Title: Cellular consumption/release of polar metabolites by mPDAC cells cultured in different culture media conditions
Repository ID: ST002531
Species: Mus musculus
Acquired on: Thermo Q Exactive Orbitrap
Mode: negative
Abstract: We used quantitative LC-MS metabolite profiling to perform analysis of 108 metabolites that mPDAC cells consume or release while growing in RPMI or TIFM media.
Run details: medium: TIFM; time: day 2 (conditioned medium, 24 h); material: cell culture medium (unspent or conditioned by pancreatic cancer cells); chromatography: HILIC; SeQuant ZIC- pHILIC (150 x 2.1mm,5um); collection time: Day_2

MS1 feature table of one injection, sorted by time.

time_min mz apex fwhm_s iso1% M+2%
10.41 173.091 3.9e4 18 - -
10.41 469.732 3.9e4 15 - -
10.41 586.758 3.8e4 19 - -
10.41 411.499 3.8e4 20 - -
10.41 384.522 3.8e4 28 - -
10.41 94.989 3.6e4 40 - -
10.41 121.884 3.5e4 13 - -
10.41 81.553 3.4e4 18 - -
10.41 89.206 3.2e4 31 - -
10.41 124.301 3.0e4 9 - -
10.41 113.226 3.0e4 14 - -
10.41 74.240 2.8e4 9 - -
10.41 74.218 2.8e4 9 - -
10.41 86.409 2.8e4 19 - -
10.41 90.031 2.6e4 13 - -
10.41 123.869 2.5e4 9 - -
10.41 115.945 2.3e4 11 - -
10.41 74.236 2.2e4 11 - -
10.41 74.223 2.1e4 13 - -
10.42 182.060 2.3e5 13 - -
10.42 321.144 1.5e5 9 - -
10.42 106.070 1.0e5 12 - -
10.42 637.932 1.0e5 9 - -
10.42 131.047 6.9e4 5 - -
10.42 156.032 6.4e4 11 - -
10.42 334.131 6.0e4 9 - -
10.42 159.031 5.8e4 12 - -
10.42 423.937 5.6e4 13 - -
10.42 116.048 5.0e4 13 - -
10.42 294.402 4.9e4 27 - -
10.42 159.426 4.9e4 11 - -
10.42 506.354 4.1e4 24 - -
10.42 92.471 4.1e4 19 - -
10.42 481.184 4.0e4 5 - -
10.42 541.272 4.0e4 13 - -
10.42 146.692 3.9e4 20 - -
10.42 197.527 3.7e4 16 - -
10.42 360.118 3.5e4 20 - -
10.42 179.925 3.5e4 7 - -
10.42 211.733 3.3e4 21 - -
